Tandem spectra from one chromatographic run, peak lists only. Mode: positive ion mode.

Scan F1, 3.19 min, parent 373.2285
{94.9747: 23 / 95.0872: 23 / 121.1003: 23 / 125.0630: 25 / 133.0858: 28 / 135.1206: 30 / 139.1121: 27 / 165.0783: 26 / 210.1194: 32 / 211.1729: 100 / 252.8397: 23 / 254.1451: 26 / 268.9315: 28 / 296.1826: 31 / 309.8335: 26 / 311.0572: 35 / 325.1110: 24 / 344.9973: 24 / 363.2216: 28 / 370.7481: 32 / 371.2336: 26 / 371.3371: 32}

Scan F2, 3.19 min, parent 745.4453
{219.1038: 65 / 269.0066: 71 / 315.1806: 88 / 323.0975: 100 / 347.8902: 86 / 365.1888: 86 / 373.0686: 78 / 380.9859: 88 / 400.9655: 80 / 413.2689: 82 / 435.0368: 82 / 487.3198: 65 / 524.0446: 86 / 543.9650: 67 / 570.3143: 73 / 589.6273: 75 / 592.0023: 65 / 598.0312: 73 / 652.1152: 78 / 653.5795: 82 / 666.0314: 67 / 743.2755: 78}

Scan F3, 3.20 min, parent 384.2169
{138.0322: 70 / 175.0187: 49 / 211.0840: 72 / 242.0500: 59 / 256.0012: 87 / 257.1168: 75 / 307.0132: 61 / 313.0609: 85 / 334.0268: 72 / 336.9318: 100 / 337.0121: 66 / 340.0401: 64 / 343.2439: 44 / 348.9302: 84 / 356.1151: 67 / 360.2467: 57 / 361.1764: 51 / 368.2298: 72 / 373.2180: 74 / 373.7154: 88 / 381.1840: 46 / 382.1909: 85}

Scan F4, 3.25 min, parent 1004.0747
{117.8809: 10 / 153.0660: 9 / 223.0954: 8 / 518.4924: 11 / 534.4918: 9 / 611.2181: 9 / 621.5489: 10 / 644.1407: 9 / 690.4820: 11 / 700.9905: 10 / 701.1380: 8 / 832.0876: 13 / 835.2594: 13 / 849.5545: 8 / 924.6761: 13 / 943.9882: 100 / 944.8022: 10 / 945.8914: 9 / 946.0933: 11 / 970.7419: 9 / 977.3751: 8 / 996.6183: 8}

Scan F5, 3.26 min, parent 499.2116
{107.0474: 65 / 173.0811: 62 / 202.8479: 100 / 216.1827: 64 / 269.0946: 61 / 271.0934: 78 / 273.1051: 68 / 310.1487: 65 / 330.3598: 61 / 335.3592: 67 / 358.0894: 67 / 377.2583: 80 / 407.1255: 59 / 408.0093: 65 / 418.2262: 77 / 435.1903: 81 / 443.9184: 65 / 457.8199: 67 / 460.2715: 61 / 463.0294: 71 / 471.2573: 64 / 478.2295: 59}

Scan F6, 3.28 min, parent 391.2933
{121.0302: 45 / 132.1759: 46 / 149.0222: 100 / 151.9697: 42 / 160.9925: 37 / 167.0307: 69 / 168.0394: 35 / 193.0521: 36 / 199.1211: 51 / 240.0757: 39 / 254.8593: 45 / 265.0912: 31 / 283.9213: 50 / 297.1148: 33 / 311.1643: 63 / 328.7703: 40 / 329.1742: 42 / 333.1980: 40 / 345.1747: 34 / 350.1977: 33 / 366.9135: 43 / 384.7316: 44}

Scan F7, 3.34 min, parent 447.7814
{133.0901: 27 / 166.0947: 31 / 188.0688: 34 / 188.1097: 32 / 248.8994: 27 / 278.0733: 30 / 290.0259: 33 / 291.3288: 35 / 305.1639: 26 / 317.7006: 29 / 383.4480: 31 / 385.9734: 27 / 386.2314: 27 / 395.2908: 29 / 404.4031: 31 / 406.2461: 38 / 428.2622: 68 / 428.7500: 29 / 436.7760: 88 / 438.2797: 27 / 439.2511: 100 / 439.7546: 65}

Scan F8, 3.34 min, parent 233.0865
{97.9925: 36 / 104.8779: 42 / 113.9628: 85 / 124.0501: 28 / 128.1595: 37 / 144.9721: 47 / 170.9434: 49 / 171.0136: 44 / 186.0113: 36 / 189.0443: 39 / 190.9974: 44 / 191.9640: 34 / 192.9744: 100 / 193.0013: 45 / 194.9255: 40 / 202.1238: 77 / 206.0315: 16 / 211.0316: 24 / 213.1589: 43 / 215.1187: 49 / 231.1684: 47}

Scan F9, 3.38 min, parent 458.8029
{132.0203: 55 / 133.0856: 87 / 174.9998: 55 / 176.1022: 51 / 177.1187: 54 / 221.1376: 100 / 248.9467: 63 / 254.1448: 69 / 283.1738: 53 / 287.1831: 70 / 295.7134: 55 / 305.1502: 50 / 312.8529: 62 / 315.1167: 50 / 325.0604: 60 / 325.1680: 54 / 336.8986: 53 / 342.1862: 51 / 363.1453: 51 / 398.3870: 71 / 437.2723: 53 / 450.2617: 53}

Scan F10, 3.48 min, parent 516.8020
{129.0985: 35 / 163.1127: 31 / 210.1135: 32 / 273.1016: 28 / 285.1597: 28 / 320.1885: 35 / 330.3957: 32 / 342.1862: 31 / 370.1527: 32 / 382.0933: 31 / 391.2027: 32 / 437.0185: 29 / 502.5707: 37 / 505.2645: 29 / 505.3018: 44 / 505.7938: 28 / 506.2983: 28 / 510.0036: 27 / 513.7933: 100 / 514.0924: 27 / 514.3001: 76 / 515.2933: 28}

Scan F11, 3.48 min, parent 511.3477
{133.0764: 75 / 199.0957: 92 / 221.1556: 95 / 248.9498: 95 / 255.1165: 69 / 272.2013: 79 / 278.8438: 69 / 290.9486: 87 / 297.1112: 69 / 341.2335: 74 / 360.7828: 84 / 377.0802: 70 / 426.0268: 100 / 445.7228: 82 / 449.0649: 67 / 455.2981: 100 / 477.3330: 85 / 478.7732: 75 / 487.8862: 72 / 502.7935: 70 / 505.2974: 87 / 505.3097: 98}

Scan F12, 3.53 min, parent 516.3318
{106.8847: 38 / 133.0902: 32 / 156.1014: 53 / 219.1301: 51 / 332.2032: 32 / 345.0525: 36 / 349.1939: 40 / 364.2839: 32 / 374.1068: 34 / 375.2045: 34 / 426.8405: 44 / 439.3055: 35 / 441.2662: 45 / 460.8606: 34 / 476.6507: 35 / 483.8813: 45 / 487.1437: 32 / 498.8304: 40 / 503.9726: 38 / 505.7164: 42 / 514.5980: 43 / 516.3253: 100}

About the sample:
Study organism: Homo sapiens
Acquired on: maXis
Preparation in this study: Moist swabs (50% ethanol), extracted in ethanol-water (1:1); reverse-phase C18 LC, ESI positive, Bruker maXis Impact MS/MS.
Data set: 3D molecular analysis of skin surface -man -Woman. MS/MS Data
